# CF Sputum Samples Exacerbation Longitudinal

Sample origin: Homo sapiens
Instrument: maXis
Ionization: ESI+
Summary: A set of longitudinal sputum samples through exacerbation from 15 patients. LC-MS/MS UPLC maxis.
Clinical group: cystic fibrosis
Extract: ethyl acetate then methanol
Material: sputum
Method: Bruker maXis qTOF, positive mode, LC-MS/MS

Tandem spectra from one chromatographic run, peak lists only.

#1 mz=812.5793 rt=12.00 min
LARGE (>30%): m/z 150.129	336.928
MEDIUM (10-30%): m/z 151.130	184.077	226.952	265.964	270.984	362.935	404.919	406.957	430.915	474.944	809.587
SMALL (<10%): m/z 472.896

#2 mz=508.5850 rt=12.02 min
LARGE (>30%): m/z 508.582
SMALL (<10%): m/z 158.964	171.966	226.949	235.052	238.965	239.969	259.281	270.314	406.933	453.270	464.525	503.284	505.313

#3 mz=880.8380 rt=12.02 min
LARGE (>30%): m/z 158.965	175.128	200.954	226.951	265.964	286.999	294.944	336.933	362.931	401.935	430.917	472.908	474.939	647.888

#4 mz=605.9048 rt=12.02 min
LARGE (>30%): m/z 200.952	226.954	282.317
MEDIUM (10-30%): m/z 135.010	150.132	175.033	197.975	265.967	266.963	282.349	294.947	298.911	549.803	574.861

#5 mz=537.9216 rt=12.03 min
LARGE (>30%): m/z 129.990	200.955	282.280	298.925	520.579
MEDIUM (10-30%): m/z 90.974	197.978	226.953	237.110	265.961	282.338	287.313	300.327	331.020

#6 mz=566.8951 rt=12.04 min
LARGE (>30%): m/z 158.965	226.955	264.271
SMALL (<10%): m/z 135.114	227.957	235.144	254.281	265.243	265.274	277.136	283.277	370.874	531.534	532.856

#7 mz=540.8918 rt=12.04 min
LARGE (>30%): m/z 135.008	200.954	226.950	282.319	538.599
MEDIUM (10-30%): m/z 114.139	129.987	132.994	158.966	197.979	233.079	283.326	336.930	338.364

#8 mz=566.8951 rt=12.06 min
LARGE (>30%): m/z 226.954
MEDIUM (10-30%): m/z 158.966	264.270
SMALL (<10%): m/z 90.980	150.132	159.970	174.118	227.955	228.959	236.234	254.239	282.282	451.877	464.525

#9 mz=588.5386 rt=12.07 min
LARGE (>30%): m/z 135.004	588.534
MEDIUM (10-30%): m/z 123.065	158.968	200.953	210.947	226.955	244.979	270.979	277.176	317.170	502.882	519.267	527.485

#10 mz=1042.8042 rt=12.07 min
LARGE (>30%): m/z 226.955	362.926	430.914	498.917	566.887	634.889	702.864	770.880
MEDIUM (10-30%): m/z 104.109	158.981	320.963	352.893	677.296	703.916

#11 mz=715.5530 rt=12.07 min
LARGE (>30%): m/z 226.954	647.569	648.560
MEDIUM (10-30%): m/z 151.141	195.001	200.967	239.966	265.956	310.935	311.050	317.964	329.253	474.868	655.432

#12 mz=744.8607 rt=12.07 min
LARGE (>30%): m/z 145.998	158.969	176.069	200.951	226.951	265.966	270.980	294.939	336.932	404.913	406.969	430.914	472.907	741.709

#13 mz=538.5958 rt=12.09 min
LARGE (>30%): m/z 200.953	538.595
MEDIUM (10-30%): m/z 129.990	141.165	147.999	158.965	197.979	226.957	266.971	269.007	282.324	286.319	520.579	536.581

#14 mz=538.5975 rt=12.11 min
LARGE (>30%): m/z 200.954	538.594
MEDIUM (10-30%): m/z 90.978	129.988	150.132	158.971	197.976	226.955	257.304	265.969	282.320	362.869	520.598	536.335

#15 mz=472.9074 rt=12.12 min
LARGE (>30%): m/z 135.005	200.954	226.956	265.967	270.980	314.895	471.337
MEDIUM (10-30%): m/z 132.988	158.966	173.122	176.067	197.976	336.923	340.090

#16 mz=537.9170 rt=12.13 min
LARGE (>30%): m/z 129.989	175.036	197.976	198.962	199.974	200.953	209.075	226.965	265.967	282.284	283.279	286.311	431.278	520.579

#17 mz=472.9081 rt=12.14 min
LARGE (>30%): m/z 116.054	129.985	130.991	135.004	158.967	197.083	197.982	198.959	200.952	203.070	270.982	407.242	470.778	471.342

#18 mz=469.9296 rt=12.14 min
LARGE (>30%): m/z 129.989	158.963	200.956	265.967
MEDIUM (10-30%): m/z 90.974	132.987	181.949	205.089	221.123	267.120	323.156	411.018	425.335	468.303

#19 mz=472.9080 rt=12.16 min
LARGE (>30%): m/z 116.052	129.989	135.002	150.132	158.970	172.120	200.952	230.936	249.106	302.220	338.265	398.883	471.317	471.336

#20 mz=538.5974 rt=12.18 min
LARGE (>30%): m/z 200.955	538.598
MEDIUM (10-30%): m/z 129.990	135.010	158.964	197.979	226.954	265.960	286.311	520.586	536.594
SMALL (<10%): m/z 219.009	287.121	374.132

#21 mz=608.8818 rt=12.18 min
LARGE (>30%): m/z 200.954	226.954	282.315
MEDIUM (10-30%): m/z 135.002	203.002	249.150	265.966	266.964	270.980	283.336	294.936	336.931	469.221	606.409

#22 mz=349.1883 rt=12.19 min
LARGE (>30%): m/z 156.074	349.186
MEDIUM (10-30%): m/z 194.149	213.010	217.947	230.063	237.003	277.120

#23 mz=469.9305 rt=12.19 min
LARGE (>30%): m/z 129.990	200.951
MEDIUM (10-30%): m/z 116.059	135.005	226.953	242.928	264.165	265.957	286.036	298.357	309.130	336.218	353.147	405.284

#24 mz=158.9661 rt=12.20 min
LARGE (>30%): m/z 118.068	120.083	131.062	145.082	146.085	147.953	157.082

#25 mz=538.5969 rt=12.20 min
LARGE (>30%): m/z 538.598
MEDIUM (10-30%): m/z 200.955	265.964	282.286	282.315	283.321	520.591	536.577
SMALL (<10%): m/z 129.987	132.987	216.932	280.929	282.255	521.584

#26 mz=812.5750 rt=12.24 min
LARGE (>30%): m/z 150.130	226.954
MEDIUM (10-30%): m/z 151.138	158.966	265.966	270.983	336.934	381.301	404.919	430.922	472.910	474.944	750.519	810.608

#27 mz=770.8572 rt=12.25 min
LARGE (>30%): m/z 226.954	362.931	430.916
MEDIUM (10-30%): m/z 158.964	294.946	363.932
SMALL (<10%): m/z 166.126	200.960	413.267	432.945	442.325	458.842	498.911	633.552

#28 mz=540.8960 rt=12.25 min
LARGE (>30%): m/z 200.955	538.596
MEDIUM (10-30%): m/z 129.989	130.996	135.004	158.966	185.135	197.981	226.956	270.989	282.323	283.326	287.330	538.375

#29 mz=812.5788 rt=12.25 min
LARGE (>30%): m/z 150.130	151.129	270.980
MEDIUM (10-30%): m/z 134.098	200.956	226.953	265.964	336.932	362.935	404.921	430.909	469.937	472.911	750.521

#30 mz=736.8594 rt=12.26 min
LARGE (>30%): m/z 226.954	362.934	667.530
MEDIUM (10-30%): m/z 135.005	216.917	333.960	401.934	430.917	435.894	462.875	465.222	512.947	597.526	661.596

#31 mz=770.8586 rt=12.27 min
LARGE (>30%): m/z 226.953	362.932	430.917
MEDIUM (10-30%): m/z 158.969	294.944	498.904
SMALL (<10%): m/z 164.009	195.007	242.925	363.933	364.923	624.830	701.494	737.557

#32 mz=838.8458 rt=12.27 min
LARGE (>30%): m/z 226.954	362.931	430.918	498.905
MEDIUM (10-30%): m/z 158.965	200.951	227.961	294.942	363.931	431.921	566.891	566.909	634.872	772.255

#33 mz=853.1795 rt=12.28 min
LARGE (>30%): m/z 226.954	853.182
MEDIUM (10-30%): m/z 136.004	158.965	287.975	354.097	362.927	362.955	374.936	445.961	446.911	463.158	498.889	783.534

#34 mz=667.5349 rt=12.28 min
LARGE (>30%): m/z 95.086	158.965	226.953	281.951	287.995	312.291	366.133	430.917	667.539
MEDIUM (10-30%): m/z 284.274	379.129	401.966	466.225	664.601

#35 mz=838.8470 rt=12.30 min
LARGE (>30%): m/z 226.954	362.932	430.918	498.914
MEDIUM (10-30%): m/z 120.994	158.964	265.983	294.941	431.925	432.917	566.884	634.862	836.611	837.197

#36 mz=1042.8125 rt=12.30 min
LARGE (>30%): m/z 90.980	135.004	158.968	226.953	265.960	271.038	430.914	430.944	498.908	566.899	634.885	702.866	770.858	772.880

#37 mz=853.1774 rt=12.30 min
LARGE (>30%): m/z 226.951	292.998	362.927	375.939	430.914	447.907	584.862
MEDIUM (10-30%): m/z 229.050	266.964	270.979	368.246	570.864	605.917	649.505

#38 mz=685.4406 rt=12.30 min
LARGE (>30%): m/z 685.437
MEDIUM (10-30%): m/z 135.007	150.131	200.959	226.953	295.952	343.051	409.160	430.939	434.902	458.863	498.913	559.439	651.418

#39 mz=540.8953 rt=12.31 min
LARGE (>30%): m/z 200.955	538.596
MEDIUM (10-30%): m/z 135.004	150.130	158.963	181.077	243.938	270.983	277.153	282.327	472.386	497.297
SMALL (<10%): m/z 219.062	479.293

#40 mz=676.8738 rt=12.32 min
LARGE (>30%): m/z 200.953	226.951	270.981
MEDIUM (10-30%): m/z 129.989	150.132	158.962	159.969	180.074	265.965	269.990	276.127	336.935	404.915	406.964

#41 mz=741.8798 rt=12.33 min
LARGE (>30%): m/z 158.964	200.950	226.953	265.965	268.960	333.956	336.935	381.308	404.910
MEDIUM (10-30%): m/z 106.948	195.009	270.977	395.904	495.558

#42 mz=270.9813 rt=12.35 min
LARGE (>30%): m/z 135.003	161.114	211.123	251.066
MEDIUM (10-30%): m/z 157.172	254.100

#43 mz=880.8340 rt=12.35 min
LARGE (>30%): m/z 135.000	217.125	226.952	362.926	404.059	472.910	498.927	540.900	605.912	608.885	673.889	676.870	746.908	779.806

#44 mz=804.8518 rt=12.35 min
LARGE (>30%): m/z 159.966	226.956	362.927	420.893	430.913	667.162
MEDIUM (10-30%): m/z 158.966	284.960	326.902	454.937	483.292	566.902	793.521	801.716

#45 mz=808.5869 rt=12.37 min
LARGE (>30%): m/z 150.129	158.972	184.075	226.952	265.966	270.977	336.930	362.930	401.941	566.894	671.608	749.516	808.585
MEDIUM (10-30%): m/z 227.961

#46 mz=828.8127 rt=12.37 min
LARGE (>30%): m/z 158.966	226.954	488.878
MEDIUM (10-30%): m/z 129.997	200.957	333.949	362.914	362.929	362.937	378.920	422.869	456.241	486.926	608.875

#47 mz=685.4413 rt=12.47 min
LARGE (>30%): m/z 622.435	685.449
MEDIUM (10-30%): m/z 130.159	136.008	158.973	200.949	277.915	345.237	434.898	583.886	607.756	611.417	615.532	683.651

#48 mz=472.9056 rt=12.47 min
LARGE (>30%): m/z 116.055	129.988	132.989	135.004	150.127	158.965	200.958	226.949	230.988	262.908	301.172	330.883	470.424	471.329

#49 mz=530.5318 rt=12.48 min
LARGE (>30%): m/z 530.530
MEDIUM (10-30%): m/z 123.043	171.114	200.949	209.084	226.954	235.001	250.121	299.069	317.142	325.960	366.903	378.908	485.307

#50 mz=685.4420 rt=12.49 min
LARGE (>30%): m/z 226.950	685.447
MEDIUM (10-30%): m/z 253.101	256.973	267.130	363.932	366.899	485.364	493.107	530.538	542.871	544.858	558.846	637.449

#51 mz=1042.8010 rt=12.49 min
LARGE (>30%): m/z 226.950	430.921	538.593	566.897	634.881	665.888	671.628	770.859	878.838	994.730
MEDIUM (10-30%): m/z 770.874	851.757	907.715	975.496

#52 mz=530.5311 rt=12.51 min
LARGE (>30%): m/z 158.964	226.953	362.960	496.822	530.533
MEDIUM (10-30%): m/z 199.136	200.951	203.067	230.927	271.097	362.934	385.191	445.243	528.546

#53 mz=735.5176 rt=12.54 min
LARGE (>30%): m/z 226.954	227.120	270.983	362.937	378.277	462.888	556.848	667.533	668.530	670.612	671.619	733.550
MEDIUM (10-30%): m/z 222.184	395.116

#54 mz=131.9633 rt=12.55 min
LARGE (>30%): m/z 104.046	105.864	118.065

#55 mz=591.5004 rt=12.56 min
LARGE (>30%): m/z 226.954	591.493
MEDIUM (10-30%): m/z 158.961	176.950	177.090	230.933	252.972	265.978	298.914	321.166	362.945	404.924	453.169	503.873

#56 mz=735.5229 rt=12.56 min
LARGE (>30%): m/z 226.955	228.162	311.925	592.516	667.543	668.535	670.605	671.620	733.602
MEDIUM (10-30%): m/z 143.082	255.940	294.940	309.998	326.900

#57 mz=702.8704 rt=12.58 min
LARGE (>30%): m/z 226.954
MEDIUM (10-30%): m/z 294.943	362.930
SMALL (<10%): m/z 158.965	160.975	161.018	184.074	226.922	227.961	295.945	301.221	337.277	420.889	430.921

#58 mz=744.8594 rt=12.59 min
LARGE (>30%): m/z 158.967	200.958	226.953	265.965	270.979	336.931	404.917	405.926
MEDIUM (10-30%): m/z 106.950	165.091	201.965	221.111	439.237	480.828

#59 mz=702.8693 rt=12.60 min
LARGE (>30%): m/z 226.954
MEDIUM (10-30%): m/z 158.965	294.942	362.929
SMALL (<10%): m/z 184.076	185.081	227.960	298.031	327.010	362.771	367.113	372.175	429.098	430.916

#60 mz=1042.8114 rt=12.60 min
LARGE (>30%): m/z 158.966	207.003	362.936	430.912	498.913	530.524	566.897	634.881	667.522	671.626	702.870	770.852	771.205	852.286

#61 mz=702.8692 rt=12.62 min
LARGE (>30%): m/z 226.953
MEDIUM (10-30%): m/z 158.967	294.944	362.930	430.921
SMALL (<10%): m/z 141.989	200.954	227.955	362.687	366.899	430.984	443.946	553.369	562.531

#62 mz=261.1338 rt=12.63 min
LARGE (>30%): m/z 155.083	180.986	204.189	245.126	261.135

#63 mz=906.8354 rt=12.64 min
LARGE (>30%): m/z 226.954	362.929	430.915	498.910
MEDIUM (10-30%): m/z 220.038	283.017	336.923	420.901	437.179	499.907	500.951	546.853	566.901	903.175

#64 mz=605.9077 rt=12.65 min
LARGE (>30%): m/z 200.953	265.964	336.931
MEDIUM (10-30%): m/z 129.989	130.145	179.069	197.969	226.956	282.282	282.327	319.186	387.013	434.894	502.886

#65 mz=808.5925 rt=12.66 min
LARGE (>30%): m/z 150.130	158.962	226.954	265.964	294.936	401.948	430.910	472.910	749.507	752.561	808.581	808.604
MEDIUM (10-30%): m/z 349.194	469.932

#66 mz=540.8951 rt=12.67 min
LARGE (>30%): m/z 129.988	135.003	200.952	226.951	282.315	538.595
MEDIUM (10-30%): m/z 123.043	172.120	201.956	202.996	227.967	268.302	283.330	337.065

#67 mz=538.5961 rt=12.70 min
LARGE (>30%): m/z 129.989	158.964	200.955	226.952	520.579	538.595
MEDIUM (10-30%): m/z 197.976	201.022	282.317	286.316	385.195	536.519	536.582	536.610

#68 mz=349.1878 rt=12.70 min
LARGE (>30%): m/z 306.159	349.188
MEDIUM (10-30%): m/z 229.158	293.141	320.232

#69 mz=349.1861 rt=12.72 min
LARGE (>30%): m/z 347.185	349.186
MEDIUM (10-30%): m/z 137.101	150.130	160.024	171.010	216.039	292.195	336.123
SMALL (<10%): m/z 271.785

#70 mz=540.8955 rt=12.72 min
LARGE (>30%): m/z 200.953	538.598
MEDIUM (10-30%): m/z 132.989	135.006	141.051	158.968	226.955	251.130	265.968	268.974	270.986	311.935	312.878	471.236

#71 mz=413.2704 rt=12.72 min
LARGE (>30%): m/z 140.957	150.128	172.115	209.081	365.216
MEDIUM (10-30%): m/z 191.022

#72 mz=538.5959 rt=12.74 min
LARGE (>30%): m/z 200.953	538.594
MEDIUM (10-30%): m/z 129.989	158.965	197.973	536.587
SMALL (<10%): m/z 181.079	265.967	282.311	310.924	317.003	327.103	330.890	520.591

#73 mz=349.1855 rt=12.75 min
LARGE (>30%): m/z 235.138	250.159	334.123	349.185
MEDIUM (10-30%): m/z 122.100	237.104	244.877	248.302	264.146	282.071	333.182

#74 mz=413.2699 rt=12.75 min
LARGE (>30%): m/z 150.133	151.126	206.059	292.263	342.219	410.316
MEDIUM (10-30%): m/z 116.059	240.919	321.038	343.217	371.250	399.257

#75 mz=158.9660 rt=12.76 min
LARGE (>30%): m/z 145.076	146.085
MEDIUM (10-30%): m/z 106.071	118.065	118.100	118.982	131.059

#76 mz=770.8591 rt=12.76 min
LARGE (>30%): m/z 226.954	362.928	430.919
MEDIUM (10-30%): m/z 158.967	294.940	431.922
SMALL (<10%): m/z 216.932	297.012	323.016	498.907	627.532	635.406	709.492	767.846

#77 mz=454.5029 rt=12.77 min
LARGE (>30%): m/z 226.254	254.285	436.485	454.501
MEDIUM (10-30%): m/z 142.960	199.220	217.055	230.252	259.278	283.329	298.920	325.173	413.272	437.495

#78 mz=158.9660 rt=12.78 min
LARGE (>30%): m/z 131.059	132.075	142.060	143.006	143.070	144.083	146.087
SMALL (<10%): m/z 83.970

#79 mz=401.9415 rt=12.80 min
LARGE (>30%): m/z 93.028	129.987	158.964	198.995	210.099	341.361	399.221
MEDIUM (10-30%): m/z 90.974	255.119	256.064	283.266	331.205	357.284	399.319

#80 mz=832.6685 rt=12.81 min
LARGE (>30%): m/z 226.952	832.668
MEDIUM (10-30%): m/z 218.921	233.076	242.924	270.982	295.945	362.929	386.180	404.911	422.898	489.886	629.101	785.574

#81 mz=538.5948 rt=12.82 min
LARGE (>30%): m/z 200.955	538.596
MEDIUM (10-30%): m/z 129.989	197.976	201.963	231.938	268.315	282.318	288.032	294.946	300.313	369.205	385.023	536.477

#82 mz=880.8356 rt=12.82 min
LARGE (>30%): m/z 158.964	226.954	362.923	401.930	469.933	472.913	492.882	537.921	540.899	580.898	605.900	608.883	723.861	878.498

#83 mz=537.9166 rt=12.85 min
LARGE (>30%): m/z 129.988	197.979	200.954	265.966	520.611
MEDIUM (10-30%): m/z 128.954	132.989	211.129	226.951	257.282	282.290	399.185	471.292	535.607

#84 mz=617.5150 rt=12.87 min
LARGE (>30%): m/z 617.515
MEDIUM (10-30%): m/z 123.941	146.984	150.127	158.965	216.918	226.953	277.935	296.323	298.849	304.980	344.128	345.189	614.353

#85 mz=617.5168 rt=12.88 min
LARGE (>30%): m/z 226.955	617.516
MEDIUM (10-30%): m/z 140.958	191.047	261.111	313.281	316.284	326.912	335.267	340.358	364.745	398.863	423.891	584.881

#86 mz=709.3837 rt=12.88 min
LARGE (>30%): m/z 200.951	226.956	643.540	644.542	659.765
MEDIUM (10-30%): m/z 160.970	164.009	176.067	184.078	199.035	265.993	298.925	359.273	705.458

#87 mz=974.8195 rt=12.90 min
LARGE (>30%): m/z 226.951	362.932	430.915	498.898	566.892	566.962	630.621
MEDIUM (10-30%): m/z 173.022	259.121	270.980	610.900	634.881	652.699	702.865

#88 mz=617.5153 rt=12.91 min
LARGE (>30%): m/z 617.517
MEDIUM (10-30%): m/z 149.119	150.125	197.983	226.953	227.006	265.960	272.987	313.269	339.290	401.938	556.388	570.978	584.901

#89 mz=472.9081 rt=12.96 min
LARGE (>30%): m/z 135.004	158.967	200.955	281.113	322.144	471.271
MEDIUM (10-30%): m/z 129.992	183.064	227.961	243.950	286.043	312.875	323.192	471.344

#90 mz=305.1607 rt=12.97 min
LARGE (>30%): m/z 91.054	212.238	213.239	305.159
MEDIUM (10-30%): m/z 276.110

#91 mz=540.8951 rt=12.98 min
LARGE (>30%): m/z 135.003	200.954	226.955	538.596
MEDIUM (10-30%): m/z 124.996	158.967	201.948	265.959	270.977	284.322	337.961	520.591	521.584	538.666
